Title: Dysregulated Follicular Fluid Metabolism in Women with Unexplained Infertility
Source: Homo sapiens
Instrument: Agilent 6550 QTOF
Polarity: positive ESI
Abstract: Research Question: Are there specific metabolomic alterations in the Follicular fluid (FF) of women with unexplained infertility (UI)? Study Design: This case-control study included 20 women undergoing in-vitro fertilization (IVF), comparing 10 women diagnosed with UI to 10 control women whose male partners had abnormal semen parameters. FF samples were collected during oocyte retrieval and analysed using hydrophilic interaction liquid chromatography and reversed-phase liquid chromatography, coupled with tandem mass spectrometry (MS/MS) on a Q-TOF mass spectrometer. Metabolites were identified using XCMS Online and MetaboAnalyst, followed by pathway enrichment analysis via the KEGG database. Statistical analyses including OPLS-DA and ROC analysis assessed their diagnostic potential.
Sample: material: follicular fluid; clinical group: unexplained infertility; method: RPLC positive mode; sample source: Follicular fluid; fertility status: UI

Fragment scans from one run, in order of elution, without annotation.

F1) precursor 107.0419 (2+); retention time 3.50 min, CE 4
peak_mz: 109.074
Intensity: 100

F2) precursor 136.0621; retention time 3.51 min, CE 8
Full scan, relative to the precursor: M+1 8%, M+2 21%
peak_mz: 136.061 109.042 110.059 109.063
Intensity: 100 38 38 17

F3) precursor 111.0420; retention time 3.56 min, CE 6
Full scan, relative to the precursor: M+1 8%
peak_mz: 111.042 111.077
Intensity: 100 23

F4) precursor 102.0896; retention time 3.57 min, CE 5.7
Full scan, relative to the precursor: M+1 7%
peak_mz: 102.090 102.125 101.085
Intensity: 100 16 4

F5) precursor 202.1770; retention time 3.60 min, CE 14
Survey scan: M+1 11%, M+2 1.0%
peak_mz: 202.177 102.090 103.092 123.116 128.107 127.020 109.020 146.118
Intensity: 100 63 3 3 1 1 1 1

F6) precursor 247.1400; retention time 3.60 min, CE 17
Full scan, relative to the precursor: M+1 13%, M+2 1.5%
peak_mz: 188.067 146.057 144.077 118.063 147.060 170.057 189.071 145.079 115.052 116.058 143.069 119.066 171.061 142.061
Intensity: 100 93 21 14 8 8 5 4 3 2 2 1 1 1

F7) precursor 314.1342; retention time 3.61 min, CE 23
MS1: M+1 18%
peak_mz: 314.134 299.110 298.103 151.072 177.050 145.025 241.178 121.061 300.114 105.068 152.065 283.091 137.058 300.053 106.072 109.065 272.083 175.074 179.054 283.107 284.087 177.075
Intensity: 100 72 37 10 6 4 3 3 3 3 3 2 2 2 2 2 2 2 2 2 2 2

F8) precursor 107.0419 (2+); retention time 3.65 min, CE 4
peak_mz: 108.078 108.066 107.058 107.083 108.051 106.069 107.047
Intensity: 100 85 35 23 18 17 15

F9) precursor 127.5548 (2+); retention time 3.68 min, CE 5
peak_mz: 100.074 111.044 107.041 130.084 130.105 130.060 129.069 130.157 109.063 129.552 131.091
Intensity: 100 87 81 49 44 37 28 20 14 9 7

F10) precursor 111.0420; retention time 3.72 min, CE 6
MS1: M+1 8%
peak_mz: 111.042 111.078 111.196
Intensity: 100 19 1

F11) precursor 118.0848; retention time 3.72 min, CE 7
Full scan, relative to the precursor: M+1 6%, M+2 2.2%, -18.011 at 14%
peak_mz: 118.084 101.016
Intensity: 100 1

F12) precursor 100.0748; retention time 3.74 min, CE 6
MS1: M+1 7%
peak_mz: 100.079 100.035 100.045 100.479
Intensity: 100 24 17 11

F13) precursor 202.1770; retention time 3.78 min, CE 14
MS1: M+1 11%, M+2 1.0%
peak_mz: 202.176 102.090 103.092 123.113 143.042 146.057 114.980 104.067 142.977 157.061 148.087 144.098 128.069 173.089 139.059 128.102 143.055 142.996 143.996
Intensity: 100 84 7 6 3 3 3 2 2 2 2 2 2 2 1 1 1 1 1

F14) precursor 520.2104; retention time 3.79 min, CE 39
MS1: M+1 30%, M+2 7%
peak_mz: 263.066 358.156 235.069 208.094 308.125 264.069 295.090 297.107 181.078 313.099 253.082 223.067 117.030 220.052 217.064 296.095 189.067 343.097 233.054 162.048 373.178 265.080
Intensity: 100 26 24 21 20 16 16 16 15 14 13 12 12 12 11 11 11 10 9 9 8 8

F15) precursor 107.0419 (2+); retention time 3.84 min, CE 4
peak_mz: 109.075 109.066 109.097
Intensity: 100 71 47

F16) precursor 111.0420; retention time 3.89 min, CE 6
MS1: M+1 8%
peak_mz: 111.041 111.078
Intensity: 100 13

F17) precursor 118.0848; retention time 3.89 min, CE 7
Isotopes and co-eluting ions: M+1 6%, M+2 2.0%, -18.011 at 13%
peak_mz: 118.084 118.062 117.058 118.121
Intensity: 100 14 1 1

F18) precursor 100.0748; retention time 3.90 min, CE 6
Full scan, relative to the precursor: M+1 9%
peak_mz: 100.074 100.037 100.049 100.112
Intensity: 100 7 3 1

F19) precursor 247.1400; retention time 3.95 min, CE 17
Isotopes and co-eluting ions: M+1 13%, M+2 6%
peak_mz: 188.067 146.058 118.062 144.078 189.071 147.060 143.069 170.056 132.970 144.041 160.071 156.094 183.113 117.070 115.050 118.084 155.068 129.990 132.077 171.060 120.079
Intensity: 100 69 13 13 6 6 5 5 2 2 2 2 2 1 1 1 1 1 1 1 1

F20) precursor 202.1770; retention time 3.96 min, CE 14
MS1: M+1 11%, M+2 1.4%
peak_mz: 102.090 202.177 158.058 103.093 149.091 123.113 143.067 127.020 102.119 115.982 102.961 163.030 185.168 146.119 142.115 129.972 114.964
Intensity: 100 86 6 5 4 4 3 3 3 3 2 2 2 2 1 1 1

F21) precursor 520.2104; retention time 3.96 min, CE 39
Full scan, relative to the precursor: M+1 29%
peak_mz: 263.066 297.105 295.090 358.161 313.102 264.067 221.058 220.048 235.070 266.080 253.082 328.151 265.082 298.115 236.077 281.081 245.050 249.084 291.121 209.150 395.107 169.044
Intensity: 100 39 36 30 27 26 22 21 20 19 16 16 15 15 13 12 11 11 10 10 10 10

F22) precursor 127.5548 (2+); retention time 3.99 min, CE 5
peak_mz: 129.064 107.043 111.041 130.155 112.036 129.101 102.044 130.065 109.036 110.039 130.096 129.481 126.052
Intensity: 100 86 78 64 63 58 44 36 29 19 18 11 7

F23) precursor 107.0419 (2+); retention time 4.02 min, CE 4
peak_mz: 109.098 111.041 109.060
Intensity: 100 45 41

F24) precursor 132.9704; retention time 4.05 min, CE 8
peak_mz: 115.004 105.069 107.083 116.993 107.046 106.066 119.083 132.967
Intensity: 100 82 66 66 59 48 30 20

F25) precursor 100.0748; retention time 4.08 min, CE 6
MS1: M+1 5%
peak_mz: 100.074 100.052
Intensity: 100 1

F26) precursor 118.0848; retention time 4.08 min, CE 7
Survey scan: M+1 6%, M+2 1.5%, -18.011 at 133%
peak_mz: 118.085 118.063 117.051
Intensity: 100 6 2

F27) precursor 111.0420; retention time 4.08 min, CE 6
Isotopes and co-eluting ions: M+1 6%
peak_mz: 111.042 111.078
Intensity: 100 11

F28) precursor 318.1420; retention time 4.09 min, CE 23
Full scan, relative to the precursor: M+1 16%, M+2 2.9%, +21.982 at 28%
peak_mz: 208.130 180.098 209.133 138.052 166.083 179.091 111.042 259.069 123.042 149.057 152.104 167.067 151.073 177.087 203.007
Intensity: 100 10 7 4 4 3 3 2 2 2 2 1 1 1 1

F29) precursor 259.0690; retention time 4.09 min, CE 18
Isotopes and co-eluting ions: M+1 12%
peak_mz: 123.041 149.057 111.042 151.072 131.047 203.007 139.037 167.067 177.088 184.997 103.052 139.073 231.039 175.013 124.046 142.998 157.002 259.069 204.011 152.074 147.018 185.999
Intensity: 100 60 53 43 42 37 31 27 22 12 11 10 9 8 7 6 6 5 4 4 4 3

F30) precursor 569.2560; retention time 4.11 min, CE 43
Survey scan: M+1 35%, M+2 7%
peak_mz: 178.083 161.057 143.047 164.069 390.165 526.217 151.073 569.256 179.087 372.154 538.222 147.041 208.128 137.058 567.240 298.067 267.883 195.074 269.083 347.122 367.126 402.818
Intensity: 100 31 18 17 14 12 12 10 10 9 9 9 9 8 8 7 6 6 5 5 5 5

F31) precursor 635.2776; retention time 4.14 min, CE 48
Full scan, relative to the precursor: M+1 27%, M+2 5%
peak_mz: 208.130 180.099 259.071 209.130 167.066 177.088 179.091 149.057 111.040
Intensity: 100 4 4 3 3 2 2 2 1

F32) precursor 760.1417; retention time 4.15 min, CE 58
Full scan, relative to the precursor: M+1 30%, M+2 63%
peak_mz: 208.129 180.099 179.090 138.055 209.134 152.104 166.080 636.123 111.044 255.952 314.046 124.108 137.046 470.837 231.035 178.092 208.104
Intensity: 100 11 4 3 3 2 2 2 2 2 2 2 2 1 1 1 1

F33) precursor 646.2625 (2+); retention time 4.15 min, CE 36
peak_mz: 208.129 391.049 340.110 180.096 294.070 547.239 177.087 179.087 539.098 363.023 259.066 140.049 209.131 138.051 392.052 181.102 649.115
Intensity: 100 12 8 3 3 3 2 2 2 2 2 2 2 1 1 1 1

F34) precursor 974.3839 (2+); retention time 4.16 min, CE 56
peak_mz: 208.129 547.235 478.856 444.957 678.209 694.078 208.160
Intensity: 100 40 36 33 22 22 10

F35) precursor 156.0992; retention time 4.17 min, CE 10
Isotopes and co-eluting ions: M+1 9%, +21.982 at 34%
peak_mz: 156.099 110.095 111.101 107.043 100.074 113.959
Intensity: 100 13 2 1 1 1

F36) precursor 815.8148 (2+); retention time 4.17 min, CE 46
peak_mz: 208.129 407.025 190.082 504.134 563.196 259.071 209.136 356.088 429.012 577.056 442.036 210.137 150.057 322.102 368.022 591.197 391.052 266.875 385.106 856.940 614.160 555.077
Intensity: 100 14 12 11 11 10 10 10 9 8 8 8 7 6 6 6 6 5 5 5 4 4

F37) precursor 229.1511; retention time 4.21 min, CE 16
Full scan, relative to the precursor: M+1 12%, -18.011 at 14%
peak_mz: 229.151 142.084 114.052 124.071 201.071 170.076 143.087 203.005 211.016 126.091 130.975 181.090 132.098 112.976 129.020 197.059 172.869 131.046 210.077 111.984 158.073 214.057
Intensity: 100 33 6 5 2 2 2 2 1 1 1 1 1 1 1 1 1 1 1 1 1 1

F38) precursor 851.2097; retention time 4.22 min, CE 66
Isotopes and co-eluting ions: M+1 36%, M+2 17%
peak_mz: 208.131 379.977 442.040 166.082 108.938 209.128 289.087 243.037 276.919 324.871 789.032 391.971 583.667 386.987 218.836 110.095 847.348 560.144 378.071 390.957 164.917 544.053
Intensity: 100 12 10 9 9 9 8 8 8 7 7 7 7 7 7 6 6 5 5 4 4 3

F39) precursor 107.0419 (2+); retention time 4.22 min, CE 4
peak_mz: 110.096 109.075 109.066
Intensity: 100 86 50

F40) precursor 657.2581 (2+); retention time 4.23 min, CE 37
peak_mz: 173.054 208.129 230.110 237.025 132.997 281.049 201.074 151.070 209.133 328.050 517.030 282.082 262.896 381.104 340.111 446.963 413.134 289.081 357.317 405.131 361.981 224.125
Intensity: 100 86 49 33 18 14 13 11 11 8 8 6 6 6 6 6 6 5 5 5 5 5

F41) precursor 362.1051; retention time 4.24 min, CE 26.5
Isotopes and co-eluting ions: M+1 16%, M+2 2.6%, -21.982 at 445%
peak_mz: 208.129 108.940 102.088 154.982 301.131 180.097 186.826 218.076 271.056 362.107 238.143 203.031 207.114 314.069 243.120 185.056 125.092 124.936 258.129 194.064 162.125 247.093
Intensity: 100 70 34 25 22 17 11 8 7 7 7 7 7 7 6 6 6 6 6 6 6 6

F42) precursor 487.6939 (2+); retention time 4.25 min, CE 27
peak_mz: 208.129 209.100 324.117 439.129 104.106 170.051 151.070 319.919 486.170 305.070 326.099 304.082 247.152 192.098 320.081 321.927 350.980 384.061 314.609 467.169 355.892 290.884
Intensity: 100 33 31 28 26 24 23 20 19 18 18 17 16 16 16 14 14 14 14 14 13 13

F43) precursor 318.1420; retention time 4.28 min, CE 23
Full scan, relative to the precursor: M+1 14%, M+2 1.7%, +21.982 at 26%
peak_mz: 208.130 180.099 209.133 138.052 179.091 166.082 111.042 177.089 151.072 123.041 149.057 208.183 203.009
Intensity: 100 7 5 3 3 3 2 2 1 1 1 1 1

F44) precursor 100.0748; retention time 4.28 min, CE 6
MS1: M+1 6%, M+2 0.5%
peak_mz: 100.074
Intensity: 100

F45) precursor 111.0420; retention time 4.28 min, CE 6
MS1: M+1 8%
peak_mz: 111.042 111.079 110.092 110.056 110.034 111.022 110.077
Intensity: 100 14 6 4 2 1 1

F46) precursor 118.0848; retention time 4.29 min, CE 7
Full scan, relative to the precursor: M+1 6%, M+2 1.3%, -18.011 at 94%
peak_mz: 118.084 118.062 117.068 118.002
Intensity: 100 9 5 3

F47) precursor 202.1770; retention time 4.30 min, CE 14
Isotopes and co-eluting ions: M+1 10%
peak_mz: 202.177 102.089 127.021 139.034 158.062 184.166 111.041 104.038 133.003 142.997 114.979 100.073 138.990 140.038 105.067 144.986 157.000 143.992 119.085 144.998 147.111 129.009
Intensity: 100 68 7 6 5 5 5 5 5 4 4 3 3 3 3 3 3 3 3 2 2 2

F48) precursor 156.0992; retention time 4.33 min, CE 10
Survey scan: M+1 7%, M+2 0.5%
peak_mz: 156.099 110.094 111.101
Intensity: 100 18 3

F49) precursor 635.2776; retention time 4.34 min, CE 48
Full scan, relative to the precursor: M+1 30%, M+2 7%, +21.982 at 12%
peak_mz: 208.129 179.089 218.076 259.072 146.959 112.110 167.070 180.098 281.095 319.116 295.080 127.035 222.069 203.009
Intensity: 100 3 3 3 2 2 2 2 2 2 1 1 1 1

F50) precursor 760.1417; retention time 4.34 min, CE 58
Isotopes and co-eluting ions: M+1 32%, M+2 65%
peak_mz: 208.129 138.052 287.053 355.904 167.067 115.037 259.060 102.051 177.088 507.668 122.057 176.083 296.086 128.141 286.139 347.083 355.118 291.890 448.134 201.069 180.100 533.906
Intensity: 100 16 14 12 11 11 8 7 6 6 5 5 5 5 5 4 4 4 3 3 3 3

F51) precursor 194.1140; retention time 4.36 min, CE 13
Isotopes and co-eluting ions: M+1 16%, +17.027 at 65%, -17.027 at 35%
peak_mz: 194.114 135.041 107.047 138.064 136.044 123.077 177.052 136.993 177.074 147.027 147.094 178.077 149.095 117.989 166.081 151.932 139.074 135.073 116.946 151.075 150.085 125.002
Intensity: 100 90 18 10 9 8 6 4 4 4 4 3 3 3 3 3 3 2 2 2 2 2

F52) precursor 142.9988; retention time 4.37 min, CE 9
peak_mz: 101.030 115.050 103.052 116.057 101.077 129.041 128.045 103.953 118.062 127.055 103.996
Intensity: 100 95 94 85 61 43 41 35 29 26 20

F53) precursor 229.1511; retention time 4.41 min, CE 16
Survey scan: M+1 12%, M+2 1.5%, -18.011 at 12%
peak_mz: 229.151 142.084 114.053 143.087 129.991 124.073 170.078 203.004 128.957 102.965 114.088 113.105 212.156 116.068 172.027 189.084 126.087 210.165 107.083 167.139 173.056 168.098
Intensity: 100 34 8 6 2 2 2 2 2 1 1 1 1 1 1 1 1 1 1 1 1 1

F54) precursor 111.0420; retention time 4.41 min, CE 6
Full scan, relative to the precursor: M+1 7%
peak_mz: 111.042 110.059 111.091 111.018
Intensity: 100 3 1 1

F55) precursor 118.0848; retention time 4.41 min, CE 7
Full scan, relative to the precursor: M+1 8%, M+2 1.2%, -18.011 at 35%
peak_mz: 118.084 101.017
Intensity: 100 1

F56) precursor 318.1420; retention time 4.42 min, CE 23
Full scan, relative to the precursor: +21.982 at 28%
peak_mz: 208.129 180.099 209.132 138.052 149.057 166.082 152.104 179.091 203.005 131.046 177.085 151.073 111.044 179.101 181.101
Intensity: 100 10 7 5 4 3 2 2 2 2 2 2 1 1 1

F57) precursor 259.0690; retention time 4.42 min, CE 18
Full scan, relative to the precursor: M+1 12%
peak_mz: 123.041 111.041 149.057 139.036 177.088 203.005 151.073 131.046 167.067 120.076 142.997 152.074 103.052 124.047 121.059 164.101 109.094 231.034 224.061 184.999 158.970 138.989
Intensity: 100 49 44 40 34 32 30 29 23 9 9 9 8 8 6 6 5 5 5 5 4 4

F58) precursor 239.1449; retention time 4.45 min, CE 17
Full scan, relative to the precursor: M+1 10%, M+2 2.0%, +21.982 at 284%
peak_mz: 133.084 117.052 147.076 179.990 138.960 157.097 125.011 181.983 177.110 143.981 121.060 113.973 168.109 131.114 147.103 222.074 134.086 220.138 180.020 145.023 189.073 140.957
Intensity: 100 27 26 20 18 18 15 15 15 15 13 13 12 10 9 9 9 9 8 7 7 7

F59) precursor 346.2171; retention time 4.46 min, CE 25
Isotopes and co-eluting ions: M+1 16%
peak_mz: 102.089 123.115 101.021 128.105 145.045 346.214 202.077 103.094 287.157 194.057
Intensity: 100 25 7 7 6 3 2 1 1 1

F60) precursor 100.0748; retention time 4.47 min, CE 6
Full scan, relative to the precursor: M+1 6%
peak_mz: 100.074 100.110 100.035
Intensity: 100 8 3

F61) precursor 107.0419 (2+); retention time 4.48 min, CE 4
peak_mz: 109.098 109.036 109.071
Intensity: 100 55 12

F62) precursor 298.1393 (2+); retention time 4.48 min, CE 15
peak_mz: 191.091 298.139 192.099 107.047 161.081 145.061 255.096 190.082 219.075 296.087 265.080 103.035 300.154 223.071 114.055 145.095 238.092 195.084 184.080 281.108 193.102 176.066
Intensity: 100 72 72 26 15 12 11 11 10 9 9 9 8 8 8 8 8 7 7 7 7 7

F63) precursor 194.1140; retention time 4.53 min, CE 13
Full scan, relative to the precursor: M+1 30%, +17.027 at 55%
peak_mz: 194.114 135.042 107.047 136.045 135.114 138.063 179.091 134.967 175.037 177.066 136.992 119.071 107.081 131.048 111.044 132.074 128.105 134.058 117.035 106.944 177.047 113.950
Intensity: 100 95 25 7 6 5 5 5 4 4 4 4 3 3 3 3 3 3 3 2 2 2
